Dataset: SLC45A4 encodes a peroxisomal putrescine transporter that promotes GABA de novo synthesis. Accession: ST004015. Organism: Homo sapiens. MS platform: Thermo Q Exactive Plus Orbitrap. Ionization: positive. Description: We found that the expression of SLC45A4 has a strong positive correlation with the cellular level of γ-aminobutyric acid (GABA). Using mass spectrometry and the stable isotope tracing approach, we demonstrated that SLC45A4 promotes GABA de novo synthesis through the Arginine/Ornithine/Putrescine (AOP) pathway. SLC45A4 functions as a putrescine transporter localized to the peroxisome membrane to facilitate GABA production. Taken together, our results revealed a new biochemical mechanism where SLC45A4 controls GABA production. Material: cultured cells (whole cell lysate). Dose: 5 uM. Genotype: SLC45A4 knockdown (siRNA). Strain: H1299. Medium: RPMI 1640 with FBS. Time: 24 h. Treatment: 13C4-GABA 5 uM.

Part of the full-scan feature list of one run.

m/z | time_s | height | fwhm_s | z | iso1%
87.092 | 3 | 3.0e5 | 6 | - | -
111.092 | 18 | 5.8e5 | 61 | - | -
139.123 | 23 | 6.0e5 | 41 | - | -
663.452 | 72 | 5.2e5 | 6 | - | -
680.479 | 72 | 1.5e6 | 7 | - | -
721.505 | 72 | 7.5e5 | 4 | 1 | 48
449.337 | 72 | 5.0e5 | 5 | 1 | 26
413.265 | 73 | 1.5e6 | 6 | 1 | 26
391.284 | 73 | 6.6e6 | 6 | 1 | 27
681.482 | 73 | 6.6e5 | 7 | - | -
536.165 | 73 | 3.1e5 | 11 | 1 | 43
226.180 | 74 | 1.2e6 | 5 | 1 | 14
408.308 | 74 | 9.4e5 | 5 | - | -
444.379 | 74 | 8.9e5 | 6 | - | -
244.190 | 75 | 5.0e5 | 6 | 1 | 16
228.195 | 75 | 1.0e6 | 7 | 1 | 15
393.285 | 76 | 1.3e7 | 6 | 1 | 22
376.258 | 76 | 1.7e6 | 6 | 1 | 20
398.241 | 76 | 1.4e6 | 6 | 1 | 21
421.317 | 76 | 6.0e5 | 6 | - | -
360.362 | 78 | 5.2e5 | 6 | 1 | 28
434.312 | 79 | 1.3e6 | 9 | 1 | 24
830.566 | 79 | 4.5e5 | 5 | 1 | 48
864.646 | 79 | 5.9e5 | 6 | - | -
804.550 | 79 | 4.6e5 | 6 | 1 | 54
725.530 | 79 | 2.8e5 | 5 | - | -
332.331 | 79 | 3.2e6 | 5 | 1 | 27
232.169 | 79 | 4.1e5 | 6 | - | -
806.567 | 79 | 1.9e6 | 5 | 1 | 49
832.583 | 79 | 1.1e6 | 5 | 1 | 51
768.588 | 79 | 6.0e5 | 6 | - | -
862.630 | 79 | 5.0e5 | 5 | 1 | 50
794.603 | 79 | 4.1e5 | 6 | 1 | 50
782.567 | 80 | 6.4e6 | 5 | 1 | 48
784.583 | 80 | 5.3e6 | 5 | 1 | 46
808.583 | 80 | 4.8e6 | 6 | 1 | 51
810.598 | 80 | 3.5e6 | 5 | 1 | 47
836.614 | 80 | 1.4e6 | 5 | 1 | 48
772.584 | 80 | 1.2e6 | 5 | 1 | 50
834.598 | 80 | 1.0e6 | 5 | 1 | 57
724.526 | 80 | 6.2e5 | 5 | - | -
794.566 | 80 | 4.2e5 | 5 | 1 | 70
865.650 | 80 | 3.4e5 | 5 | 1 | 53
766.570 | 80 | 2.9e5 | 5 | 1 | 61
304.299 | 80 | 2.9e6 | 5 | 1 | 23
766.536 | 80 | 1.1e6 | 5 | 1 | 48
756.552 | 80 | 9.0e5 | 5 | 1 | 55
838.629 | 80 | 8.5e5 | 5 | 1 | 52
718.573 | 80 | 4.8e5 | 5 | 1 | 40
750.541 | 80 | 4.3e5 | 4 | 1 | 42
796.581 | 80 | 3.9e5 | 6 | 1 | 49
752.557 | 80 | 3.3e5 | 5 | 1 | 58
760.583 | 80 | 2.5e7 | 5 | 1 | 46
786.599 | 80 | 1.3e7 | 5 | 1 | 50
758.568 | 80 | 9.3e6 | 5 | 1 | 45
746.568 | 80 | 1.9e6 | 5 | 1 | 48
768.551 | 80 | 1.5e6 | 5 | 1 | 48
730.537 | 80 | 1.0e6 | 4 | 1 | 50
754.535 | 80 | 9.6e5 | 6 | 1 | 50
744.588 | 80 | 5.0e5 | 5 | 1 | 48
399.769 | 80 | 4.4e5 | 10 | 2 | 53
769.592 | 80 | 2.9e5 | 5 | 1 | 60
742.535 | 80 | 2.9e5 | 5 | 1 | 50
412.777 | 80 | 2.9e5 | 9 | 2 | 54
732.553 | 81 | 1.0e7 | 5 | 1 | 44
780.551 | 81 | 1.2e6 | 6 | 1 | 55
774.599 | 81 | 8.8e5 | 5 | 1 | 44
814.630 | 81 | 5.3e5 | 5 | 1 | 50
740.521 | 81 | 4.2e5 | 5 | 1 | 52
720.551 | 81 | 3.8e5 | 5 | 1 | 47
800.614 | 81 | 3.4e5 | 5 | 1 | 47
744.552 | 81 | 1.3e6 | 5 | 1 | 48
704.521 | 81 | 6.8e5 | 4 | 1 | 47
746.604 | 81 | 6.6e5 | 5 | 1 | 44
716.521 | 81 | 3.1e5 | 4 | 1 | 47
706.537 | 81 | 2.2e6 | 4 | 1 | 42
718.537 | 81 | 6.1e5 | 4 | 1 | 48
678.506 | 81 | 3.3e5 | 4 | 1 | 29
818.637 | 83 | 3.9e5 | 7 | - | -
300.289 | 83 | 3.9e5 | 5 | 1 | 27
327.349 | 83 | 1.9e6 | 6 | 2 | 46
199.039 | 84 | 1.2e6 | 35 | - | -
703.574 | 84 | 1.1e6 | 4 | 1 | 41
240.180 | 86 | 2.7e5 | 14 | - | -
215.125 | 86 | 5.3e5 | 7 | 1 | 11
304.007 | 86 | 3.3e5 | 25 | - | -
340.996 | 88 | 2.9e5 | 27 | - | -
297.991 | 88 | 3.4e6 | 20 | - | -
364.016 | 88 | 4.2e5 | 18 | - | -
299.970 | 88 | 3.1e5 | 23 | - | -
339.017 | 89 | 2.3e6 | 20 | - | -
379.993 | 89 | 1.4e6 | 16 | - | -
206.077 | 89 | 7.1e5 | 29 | - | -
455.979 | 89 | 4.9e5 | 15 | 1 | 13
420.970 | 89 | 1.3e6 | 14 | 1 | 12
323.039 | 89 | 7.6e5 | 21 | 1 | 20
203.223 | 89 | 7.1e5 | 10 | 1 | 12
496.956 | 89 | 5.5e5 | 15 | 1 | 15
338.967 | 89 | 2.3e6 | 17 | - | -
98.976 | 89 | 1.3e6 | 22 | - | -
173.078 | 89 | 8.9e5 | 15 | 1 | 8
322.989 | 89 | 4.1e5 | 18 | - | -
217.104 | 90 | 6.4e5 | 13 | - | -
241.049 | 90 | 9.6e6 | 21 | - | -
165.051 | 90 | 8.0e6 | 29 | 1 | 4
206.027 | 90 | 1.1e6 | 21 | 1 | 11
247.003 | 90 | 8.2e5 | 17 | - | -
358.011 | 90 | 5.3e5 | 14 | 1 | 12
124.024 | 90 | 5.2e5 | 26 | - | -
404.992 | 90 | 3.3e5 | 15 | - | -
502.973 | 90 | 3.2e5 | 12 | - | -
298.994 | 90 | 3.1e5 | 17 | - | -
256.964 | 90 | 5.3e5 | 17 | 1 | 8
282.013 | 90 | 5.2e5 | 20 | - | -
225.072 | 91 | 1.2e6 | 19 | - | -
225.997 | 91 | 2.8e5 | 17 | - | -
200.023 | 92 | 1.4e7 | 20 | 1 | 7
158.996 | 92 | 7.4e5 | 17 | - | -
218.033 | 92 | 1.2e6 | 22 | 1 | 8
240.999 | 92 | 4.4e5 | 14 | - | -
219.017 | 92 | 3.1e5 | 14 | - | -
255.980 | 92 | 2.7e5 | 28 | - | -
184.045 | 93 | 1.3e6 | 18 | - | -
166.052 | 93 | 9.3e5 | 26 | - | -
167.048 | 93 | 1.1e6 | 29 | - | -
242.052 | 93 | 8.9e5 | 20 | - | -
175.001 | 93 | 4.0e5 | 18 | - | -
204.016 | 93 | 3.3e5 | 19 | - | -
260.044 | 93 | 9.3e5 | 15 | - | -
139.123 | 96 | 3.9e5 | 39 | - | -
146.980 | 101 | 8.5e5 | 34 | - | -
144.982 | 101 | 1.8e6 | 34 | - | -
419.274 | 103 | 2.7e5 | 26 | 1 | 27
149.060 | 121 | 2.7e5 | 20 | - | -
239.127 | 121 | 7.9e5 | 23 | - | -
163.075 | 122 | 7.6e5 | 20 | 1 | 11
360.180 | 122 | 6.2e5 | 20 | - | -
203.995 | 122 | 5.0e5 | 55 | - | -
215.125 | 122 | 4.1e5 | 12 | 1 | 11
362.225 | 123 | 3.0e5 | 21 | - | -
184.003 | 123 | 4.7e5 | 11 | - | -
193.143 | 123 | 8.8e5 | 12 | - | -
406.279 | 123 | 5.8e5 | 7 | 1 | 22
228.195 | 123 | 4.2e5 | 18 | 1 | 16
343.153 | 123 | 4.2e5 | 23 | - | -
225.029 | 123 | 3.9e5 | 11 | - | -
210.170 | 123 | 3.6e5 | 12 | - | -
332.149 | 123 | 3.5e5 | 22 | 1 | 22
114.092 | 124 | 4.4e6 | 28 | 1 | 7
204.995 | 124 | 1.4e6 | 28 | 1 | 7
208.990 | 124 | 5.4e5 | 28 | 1 | 8
294.154 | 124 | 4.5e5 | 22 | - | -
288.289 | 124 | 3.1e5 | 10 | 1 | 17
251.185 | 124 | 7.2e5 | 15 | 1 | 13
378.248 | 124 | 2.6e6 | 27 | 1 | 20
361.221 | 124 | 1.5e6 | 27 | - | -
277.128 | 124 | 6.0e5 | 20 | - | -
304.299 | 126 | 1.3e6 | 4 | 1 | 23
524.371 | 126 | 6.0e5 | 3 | 1 | 30
718.536 | 126 | 4.1e5 | 4 | 1 | 51
864.646 | 126 | 3.5e5 | 4 | 1 | 60
123.055 | 126 | 3.3e5 | 5 | - | -
335.105 | 126 | 3.3e5 | 4 | - | -
228.232 | 126 | 2.9e5 | 11 | 1 | 21
790.622 | 126 | 2.9e5 | 4 | - | -
786.599 | 126 | 9.0e6 | 4 | 1 | 48
732.552 | 126 | 6.7e6 | 4 | 1 | 47
758.568 | 126 | 5.8e6 | 4 | 1 | 47
784.583 | 126 | 2.9e6 | 4 | 1 | 49
782.567 | 126 | 2.8e6 | 5 | 1 | 52
706.537 | 126 | 1.8e6 | 4 | 1 | 41
746.567 | 126 | 1.5e6 | 4 | 1 | 46
496.339 | 126 | 1.2e6 | 4 | 1 | 25
332.330 | 126 | 1.2e6 | 4 | 1 | 26
744.552 | 126 | 9.1e5 | 4 | 1 | 48
836.614 | 126 | 8.0e5 | 4 | 1 | 46
774.599 | 126 | 7.2e5 | 4 | 1 | 52
746.603 | 126 | 7.0e5 | 4 | 1 | 45
522.355 | 126 | 6.6e5 | 4 | 1 | 35
713.712 | 126 | 6.3e5 | 4 | 1 | 48
313.333 | 126 | 6.1e5 | 4 | 2 | 46
200.201 | 126 | 5.6e5 | 4 | 1 | 13
756.552 | 126 | 5.5e5 | 4 | 1 | 50
834.598 | 126 | 5.2e5 | 4 | 1 | 46
701.558 | 126 | 4.9e5 | 4 | 1 | 37
138.091 | 126 | 4.6e5 | 4 | - | -
342.354 | 126 | 4.4e5 | 5 | 2 | 61
625.659 | 126 | 4.0e5 | 4 | - | -
675.542 | 126 | 3.9e5 | 4 | 1 | 45
718.573 | 126 | 3.7e5 | 4 | 1 | 44
862.629 | 126 | 2.9e5 | 4 | 1 | 56
760.583 | 126 | 2.0e7 | 4 | 1 | 47
327.349 | 126 | 1.8e7 | 5 | 2 | 45
703.574 | 126 | 3.7e6 | 4 | 1 | 43
195.122 | 126 | 2.9e6 | 5 | - | -
808.583 | 126 | 2.0e6 | 5 | 1 | 56
810.598 | 126 | 1.9e6 | 4 | 1 | 49
768.551 | 126 | 8.2e5 | 4 | 1 | 46
772.584 | 126 | 8.1e5 | 4 | 1 | 47
806.567 | 126 | 6.9e5 | 4 | 1 | 50
130.159 | 126 | 6.7e5 | 4 | 1 | 11
239.148 | 126 | 6.1e5 | 5 | - | -
766.536 | 126 | 6.0e5 | 5 | 1 | 47
814.630 | 126 | 5.4e5 | 4 | 1 | 48
704.523 | 126 | 5.0e5 | 4 | 1 | 39
780.551 | 126 | 5.0e5 | 5 | 1 | 47
838.629 | 126 | 5.0e5 | 4 | 1 | 48
904.589 | 126 | 4.6e5 | 5 | 1 | 53
832.583 | 126 | 4.1e5 | 4 | - | -
219.174 | 126 | 4.1e5 | 6 | - | -
716.686 | 126 | 4.0e5 | 4 | 1 | 51
744.588 | 126 | 3.7e5 | 4 | 1 | 46
768.587 | 126 | 3.4e5 | 4 | 1 | 55
724.526 | 126 | 3.3e5 | 4 | 1 | 40
300.289 | 126 | 3.3e5 | 6 | 1 | 23
399.769 | 126 | 3.1e5 | 7 | 2 | 53
720.551 | 126 | 2.7e5 | 4 | 1 | 48
256.175 | 127 | 7.5e5 | 5 | 1 | 12
730.537 | 127 | 6.3e5 | 4 | 1 | 45
344.329 | 127 | 5.4e5 | 4 | 2 | 41
300.201 | 127 | 3.9e5 | 5 | - | -
212.149 | 127 | 6.8e5 | 5 | 1 | 9
217.104 | 127 | 4.3e5 | 5 | - | -
754.535 | 127 | 3.1e5 | 6 | 1 | 47
199.039 | 127 | 7.2e5 | 63 | - | -
218.015 | 129 | 4.4e5 | 8 | - | -
151.096 | 129 | 1.8e6 | 8 | 1 | 8
79.022 | 130 | 2.5e7 | 9 | 1 | 2
168.123 | 130 | 9.2e5 | 8 | 1 | 7
173.078 | 130 | 5.9e5 | 13 | 1 | 6
262.981 | 132 | 5.9e5 | 50 | - | -
206.027 | 133 | 2.7e5 | 58 | - | -
419.274 | 135 | 2.9e5 | 32 | - | -
241.049 | 138 | 2.4e6 | 63 | 1 | 9
188.128 | 139 | 3.8e5 | 8 | 1 | 10
180.978 | 143 | 1.0e6 | 59 | - | -
338.967 | 144 | 4.6e5 | 55 | - | -
200.023 | 145 | 3.3e6 | 62 | - | -
170.081 | 148 | 7.7e5 | 11 | 1 | 9
218.033 | 154 | 3.3e5 | 66 | 1 | 7
323.039 | 154 | 2.8e5 | 62 | - | -
297.991 | 155 | 1.1e6 | 59 | - | -
339.017 | 155 | 7.2e5 | 62 | - | -
184.045 | 155 | 3.0e5 | 61 | - | -
136.062 | 162 | 6.5e5 | 13 | - | -
225.072 | 170 | 3.3e5 | 62 | - | -
268.104 | 171 | 3.5e5 | 8 | - | -
114.066 | 180 | 3.9e5 | 9 | - | -
184.003 | 183 | 3.5e5 | 56 | - | -
314.973 | 186 | 4.1e5 | 5 | 1 | 10
214.942 | 187 | 2.7e5 | 6 | - | -
338.341 | 188 | 2.8e5 | 3 | 1 | 21
198.010 | 188 | 1.1e6 | 37 | 1 | 7
168.960 | 190 | 3.8e5 | 37 | - | -
211.984 | 190 | 2.9e5 | 37 | - | -
711.068 | 195 | 7.6e5 | 17 | 1 | 11
717.059 | 195 | 4.0e5 | 17 | 1 | 7
713.065 | 196 | 9.3e5 | 17 | 1 | 10
709.071 | 196 | 4.0e5 | 16 | 1 | 11
150.112 | 200 | 7.1e6 | 19 | 1 | 7
200.007 | 205 | 3.6e5 | 36 | - | -
209.987 | 207 | 4.4e5 | 36 | - | -
158.981 | 209 | 3.7e5 | 37 | - | -
156.984 | 210 | 1.1e6 | 37 | - | -
338.341 | 215 | 3.0e5 | 11 | 1 | 25
290.928 | 215 | 2.7e5 | 16 | - | -
228.195 | 217 | 3.4e5 | 115 | - | -
314.973 | 217 | 3.9e5 | 20 | 1 | 11
205.097 | 222 | 3.8e5 | 14 | 1 | 13
141.034 | 222 | 2.9e6 | 10 | 1 | 5
273.076 | 222 | 2.6e6 | 10 | 1 | 11
295.058 | 225 | 3.1e5 | 10 | 1 | 12
166.086 | 234 | 2.1e6 | 15 | - | -
200.996 | 234 | 5.8e5 | 34 | 1 | 6
232.154 | 235 | 4.3e5 | 14 | 1 | 12
120.081 | 235 | 4.2e5 | 15 | - | -
199.001 | 235 | 1.5e6 | 34 | 1 | 6
98.976 | 235 | 4.6e5 | 43 | - | -
141.005 | 236 | 2.9e5 | 41 | - | -
124.024 | 236 | 2.9e5 | 41 | - | -
204.995 | 237 | 5.8e5 | 30 | 1 | 7
180.978 | 238 | 4.4e5 | 28 | - | -
297.991 | 239 | 8.1e5 | 37 | - | -
339.017 | 239 | 5.3e5 | 37 | - | -
206.992 | 239 | 3.2e5 | 29 | - | -
199.999 | 239 | 4.2e5 | 34 | - | -
225.072 | 240 | 3.2e5 | 43 | - | -
184.045 | 240 | 2.8e5 | 41 | - | -
118.123 | 244 | 5.2e5 | 11 | 1 | 7
86.097 | 255 | 6.9e5 | 15 | - | -
132.102 | 256 | 4.9e6 | 14 | 1 | 6
383.203 | 257 | 3.7e5 | 65 | 1 | 20
261.109 | 261 | 3.0e5 | 69 | 1 | 15
167.013 | 270 | 2.9e5 | 22 | - | -
100.076 | 272 | 8.3e5 | 149 | 1 | 7
88.076 | 274 | 1.5e6 | 103 | 1 | 5
406.279 | 282 | 3.9e5 | 65 | - | -
132.102 | 284 | 7.4e6 | 17 | 1 | 7
86.097 | 284 | 1.5e6 | 17 | - | -
220.118 | 288 | 1.0e6 | 8 | 1 | 10
150.058 | 299 | 1.4e6 | 17 | - | -
157.102 | 302 | 3.1e5 | 16 | - | -
158.108 | 304 | 3.7e6 | 16 | - | -
141.082 | 304 | 3.2e5 | 16 | - | -
113.164 | 305 | 8.0e6 | 8 | 1 | 5
112.157 | 305 | 2.7e5 | 8 | - | -
104.107 | 306 | 6.6e6 | 8 | 1 | 5
118.086 | 312 | 1.3e6 | 13 | 1 | 6
184.003 | 313 | 3.5e5 | 67 | - | -
419.274 | 315 | 3.5e5 | 19 | - | -
225.029 | 315 | 2.7e5 | 60 | - | -
130.159 | 321 | 3.9e5 | 8 | 1 | 9
113.164 | 325 | 1.7e7 | 5 | 1 | 5
112.157 | 325 | 5.3e5 | 5 | - | -
104.107 | 325 | 1.4e7 | 5 | 1 | 6
118.123 | 325 | 4.5e5 | 101 | 1 | 8
182.081 | 326 | 1.3e6 | 11 | 1 | 11
180.978 | 333 | 5.8e5 | 43 | 1 | 5
140.002 | 334 | 8.1e6 | 45 | - | -
338.967 | 334 | 3.0e5 | 27 | - | -
158.012 | 334 | 1.2e6 | 40 | - | -
297.990 | 334 | 1.2e6 | 34 | 1 | 9
98.976 | 334 | 6.2e5 | 43 | - | -
339.017 | 334 | 7.1e5 | 32 | - | -
144.982 | 334 | 3.8e5 | 94 | - | -
282.013 | 334 | 2.8e5 | 34 | 1 | 14
323.039 | 335 | 4.2e5 | 35 | - | -
218.033 | 335 | 5.6e5 | 30 | 1 | 8
199.039 | 335 | 5.5e5 | 31 | - | -
241.049 | 336 | 4.0e6 | 41 | - | -
222.055 | 336 | 2.4e6 | 46 | 1 | 9
199.001 | 336 | 1.9e6 | 45 | - | -
206.077 | 336 | 6.0e5 | 42 | 1 | 6
281.029 | 336 | 2.8e5 | 35 | 1 | 15
181.028 | 336 | 2.7e7 | 48 | 1 | 7
165.051 | 336 | 8.0e6 | 46 | - | -
222.005 | 336 | 1.3e6 | 46 | - | -
185.021 | 336 | 6.2e5 | 48 | 1 | 7
124.024 | 336 | 5.3e5 | 44 | - | -
141.005 | 337 | 3.5e5 | 44 | - | -
200.996 | 337 | 7.1e5 | 43 | - | -
118.086 | 339 | 1.9e6 | 11 | - | -
204.995 | 343 | 7.8e5 | 35 | - | -
126.022 | 344 | 5.3e6 | 9 | - | -
246.021 | 344 | 6.6e5 | 10 | - | -
204.123 | 347 | 2.1e6 | 7 | - | -
134.091 | 350 | 3.7e5 | 2 | - | -
167.048 | 350 | 1.2e6 | 44 | - | -
242.052 | 351 | 3.8e5 | 42 | - | -
225.072 | 352 | 9.4e5 | 40 | - | -
260.044 | 352 | 3.1e5 | 37 | 1 | 11
206.992 | 353 | 3.2e5 | 42 | 1 | 14
200.023 | 353 | 5.9e6 | 43 | 1 | 7
184.045 | 353 | 1.0e6 | 39 | - | -
166.054 | 353 | 3.2e5 | 45 | - | -
133.085 | 354 | 4.8e5 | 4 | - | -
158.996 | 354 | 3.3e5 | 39 | - | -
146.117 | 354 | 3.0e5 | 48 | - | -
166.051 | 354 | 8.7e5 | 45 | - | -
131.118 | 354 | 6.8e5 | 10 | 1 | 7
135.106 | 355 | 6.6e5 | 11 | - | -
136.103 | 355 | 5.9e7 | 11 | 1 | 6
135.097 | 355 | 2.9e6 | 11 | - | -
134.091 | 355 | 8.5e5 | 6 | - | -
133.085 | 355 | 5.0e5 | 4 | - | -
139.113 | 355 | 3.8e5 | 5 | - | -
132.079 | 355 | 3.5e5 | 10 | - | -
139.113 | 356 | 3.6e5 | 2 | - | -
255.065 | 357 | 6.6e5 | 9 | 1 | 10
214.038 | 358 | 7.5e5 | 8 | - | -
194.156 | 358 | 5.0e5 | 9 | 1 | 11
164.132 | 359 | 6.1e5 | 9 | - | -
223.191 | 359 | 5.5e5 | 7 | 1 | 10
123.115 | 359 | 3.7e5 | 8 | - | -
116.071 | 360 | 6.4e7 | 9 | 1 | 6
124.112 | 360 | 3.3e7 | 8 | 1 | 6
165.138 | 360 | 1.1e7 | 9 | 1 | 8
123.105 | 360 | 1.8e6 | 8 | - | -
78.107 | 360 | 1.2e6 | 8 | 1 | 6
158.085 | 360 | 5.1e5 | 7 | - | -
106.087 | 360 | 9.4e5 | 9 | 1 | 4
261.087 | 361 | 4.2e5 | 4 | 1 | 11
216.116 | 361 | 9.5e5 | 5 | - | -
239.105 | 361 | 7.5e5 | 7 | - | -
292.102 | 362 | 1.6e6 | 9 | 1 | 3
333.129 | 362 | 5.1e5 | 8 | - | -
485.229 | 362 | 3.7e5 | 7 | - | -
276.125 | 362 | 7.7e5 | 8 | - | -
352.123 | 362 | 3.7e5 | 8 | - | -
291.096 | 363 | 2.8e5 | 8 | - | -
277.061 | 363 | 5.1e5 | 2 | - | -
174.059 | 364 | 1.6e6 | 4 | 1 | 6
232.090 | 365 | 1.0e6 | 4 | - | -
330.058 | 365 | 2.8e5 | 5 | - | -
353.078 | 368 | 3.7e5 | 12 | - | -
381.109 | 368 | 4.8e5 | 14 | - | -
191.982 | 369 | 6.1e5 | 6 | 1 | 7
278.951 | 369 | 1.6e6 | 13 | - | -
280.949 | 369 | 4.7e5 | 13 | 1 | 11
274.852 | 369 | 4.5e5 | 8 | - | -
